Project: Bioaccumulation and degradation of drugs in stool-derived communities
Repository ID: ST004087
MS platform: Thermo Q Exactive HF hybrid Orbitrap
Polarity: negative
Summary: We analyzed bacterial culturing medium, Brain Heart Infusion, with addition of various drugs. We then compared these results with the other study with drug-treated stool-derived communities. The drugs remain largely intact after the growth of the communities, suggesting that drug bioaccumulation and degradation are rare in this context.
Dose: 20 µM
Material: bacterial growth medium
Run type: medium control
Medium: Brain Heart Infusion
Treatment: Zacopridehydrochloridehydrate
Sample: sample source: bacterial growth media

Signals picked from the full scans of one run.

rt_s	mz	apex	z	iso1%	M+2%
160	251.077	1.9e5	-	-	-
160	302.558	1.8e5	-	-	-
161	345.104	1.6e6	-	-	-
161	279.099	1.5e6	-	-	-
161	525.232	1.2e6	-	-	-
161	470.152	1.2e6	-	-	-
161	560.240	8.7e5	1	37	-
161	155.046	7.8e5	-	-	-
161	130.050	7.0e5	-	-	-
161	284.136	6.6e5	-	-	-
161	191.032	6.5e5	-	-	-
161	446.142	6.4e5	-	-	-
161	498.231	5.4e5	-	-	-
161	399.188	4.1e5	-	-	-
161	573.268	3.9e5	-	-	-
161	298.070	3.7e5	-	-	-
161	61.987	3.3e5	-	-	-
161	317.045	3.0e5	-	-	-
161	490.253	2.9e5	-	-	-
161	272.077	2.5e5	-	-	-
161	221.066	2.4e5	-	-	-
161	98.938	1.9e5	-	-	-
161	343.126	1.7e5	-	-	-
161	488.237	1.6e5	-	-	-
161	263.071	1.3e6	1	13	-
161	544.263	8.0e5	-	-	-
161	191.055	7.0e5	-	-	-
161	358.125	6.1e5	-	-	-
161	422.142	4.7e5	-	-	-
161	633.290	3.7e5	-	-	-
161	289.141	3.6e5	-	-	-
161	234.062	3.1e5	-	-	-
161	124.040	2.2e5	-	-	-
161	357.142	2.1e5	-	-	-
161	306.113	2.1e5	-	-	-
161	92.006	2.0e5	-	-	-
161	61.032	1.8e5	-	-	-
161	61.033	1.8e5	-	-	-
161	392.117	1.7e5	-	-	-
162	435.188	1.1e6	1	24	-
162	421.183	1.5e6	1	24	-
162	315.168	1.3e6	-	-	-
162	526.216	1.2e6	1	26	-
162	202.997	4.3e5	-	-	-
162	495.258	3.7e5	-	-	-
162	216.051	2.8e5	-	-	-
162	458.226	2.5e5	-	-	-
162	206.049	2.2e5	-	-	-
162	300.084	2.0e5	-	-	-
162	113.007	1.7e5	-	-	-
162	378.134	1.7e5	-	-	-
162	484.242	1.6e6	1	22	-
162	87.008	1.2e6	-	-	-
162	226.039	1.2e6	-	-	-
162	72.008	1.1e6	-	-	-
162	753.380	1.0e6	1	30	-
162	191.011	1.0e6	-	-	-
162	171.077	8.9e5	-	-	-
162	298.114	8.7e5	-	-	-
162	267.099	7.9e5	1	18	-
162	186.038	7.4e5	-	-	-
162	120.054	7.0e5	-	-	-
162	331.162	6.5e5	-	-	-
162	259.091	6.5e5	-	-	-
162	187.941	5.9e5	-	-	-
162	119.047	3.7e5	-	-	-
162	396.054	3.2e5	-	-	-
162	61.279	3.1e5	-	-	-
162	206.066	3.1e5	-	-	-
162	574.273	2.9e5	-	-	-
162	359.194	2.9e5	-	-	-
162	61.278	2.9e5	-	-	-
162	201.099	2.6e5	-	-	-
162	246.111	2.6e5	-	-	-
162	210.991	2.4e5	-	-	-
162	276.102	2.3e5	-	-	-
162	389.204	2.3e5	-	-	-
162	204.051	2.3e5	-	-	-
162	173.056	1.9e5	-	-	-
162	118.411	1.7e5	-	-	-
162	258.979	1.6e5	-	-	-
162	91.004	1.3e5	-	-	-
163	170.990	1.5e6	-	-	-
163	309.109	1.5e6	-	-	-
163	256.130	1.2e6	-	-	-
163	628.311	1.1e6	1	37	-
163	182.057	8.6e5	-	-	-
163	379.172	8.1e5	1	25	-
163	68.995	8.0e5	-	-	-
163	476.153	7.1e5	1	30	-
163	317.136	5.1e5	-	-	-
163	663.301	3.6e5	-	-	-
163	266.078	3.4e5	-	-	-
163	262.057	3.3e5	-	-	-
163	275.125	2.8e5	-	-	-
163	217.976	2.4e5	-	-	-
163	294.110	2.4e5	-	-	-
163	276.072	2.2e5	-	-	-
163	313.152	2.1e5	-	-	-
163	260.114	1.9e5	-	-	-
163	185.006	1.7e5	-	-	-
163	527.284	1.5e5	-	-	-
163	513.268	1.5e5	-	-	-
163	238.002	1.4e5	-	-	-
163	369.043	1.5e6	-	-	-
163	459.210	2.7e5	-	-	-
163	372.105	2.1e5	-	-	-
163	115.087	1.9e5	-	-	-
163	542.163	1.7e5	-	-	-
163	334.108	1.5e5	-	-	-
164	295.093	1.1e6	-	-	-
164	288.120	8.7e5	-	-	-
164	385.137	6.1e5	-	-	-
164	607.214	5.7e5	-	-	-
164	407.168	4.7e5	-	-	-
164	263.107	3.9e5	-	-	-
164	366.130	3.4e5	-	-	-
164	470.190	2.3e5	-	-	-
164	303.029	1.7e5	-	-	-
164	415.147	1.6e5	-	-	-
164	347.146	1.3e5	-	-	-
164	489.203	1.1e6	1	24	-
164	811.422	8.8e5	1	52	-
164	163.024	7.6e5	-	-	-
164	569.294	5.4e5	-	-	-
164	347.166	4.9e5	-	-	-
164	422.178	4.9e5	-	-	-
164	866.392	4.0e5	-	-	-
164	456.210	3.5e5	-	-	-
164	428.215	3.3e5	-	-	-
164	660.313	3.0e5	-	-	-
164	321.049	2.9e5	-	-	-
164	330.094	2.3e5	-	-	-
164	383.167	2.2e5	-	-	-
164	357.178	1.9e5	-	-	-
164	420.199	1.8e5	-	-	-
164	470.226	1.5e5	-	-	-
164	112.963	1.4e5	-	-	-
164	150.041	1.3e5	-	-	-
164	543.279	1.1e6	1	28	-
164	241.131	5.0e5	-	-	-
164	371.121	4.6e5	-	-	-
164	188.056	3.6e5	-	-	-
164	336.120	3.3e5	-	-	-
164	160.061	3.3e5	-	-	-
164	358.124	2.6e5	-	-	-
164	456.174	1.6e5	-	-	-
164	494.199	1.6e5	-	-	-
164	386.059	1.6e5	-	-	-
164	355.162	1.6e5	-	-	-
164	134.894	1.4e5	-	-	-
165	413.070	1.2e6	1	15	-
165	308.125	8.1e5	-	-	-
165	317.098	6.0e5	-	-	-
165	374.119	4.3e5	-	-	-
165	514.252	3.7e5	-	-	-
165	296.102	3.2e5	-	-	-
165	410.106	3.0e5	-	-	-
165	476.215	2.9e5	-	-	-
165	478.191	2.7e5	-	-	-
165	566.752	2.5e5	-	-	-
165	351.141	1.9e5	-	-	-
165	360.051	1.8e5	-	-	-
165	213.088	1.8e5	-	-	-
165	190.969	1.5e6	-	-	-
165	210.088	1.2e6	-	-	-
165	685.319	1.0e6	2	61	-
165	560.258	6.5e5	1	23	-
165	357.251	4.1e5	1	22	-
165	216.099	3.2e5	-	-	-
165	361.173	2.6e5	-	-	-
165	541.263	2.4e5	-	-	-
165	197.012	2.3e5	-	-	-
165	261.099	2.2e5	-	-	-
165	657.322	1.9e5	-	-	-
165	343.126	1.7e5	-	-	-
165	252.018	1.5e5	-	-	-
166	209.066	1.1e6	-	-	-
166	746.357	6.2e5	1	33	-
166	341.109	5.0e5	-	-	-
166	506.273	3.5e5	-	-	-
166	420.235	2.9e5	-	-	-
166	324.120	2.6e5	-	-	-
166	173.925	2.4e5	-	-	-
166	355.235	1.7e5	-	-	-
166	404.105	1.7e5	-	-	-
166	632.206	1.6e5	-	-	-
166	357.105	1.4e5	-	-	-
166	555.352	1.4e5	-	-	-
166	210.991	1.4e6	-	-	-
166	444.210	3.1e5	-	-	-
166	473.153	2.0e5	-	-	-
166	716.348	2.0e5	-	-	-
166	325.017	1.9e5	-	-	-
166	366.215	1.8e5	-	-	-
167	284.137	1.0e6	-	-	-
167	224.023	8.1e5	-	-	-
167	166.034	5.0e5	-	-	-
167	270.121	4.8e5	-	-	-
167	251.078	4.4e5	-	-	-
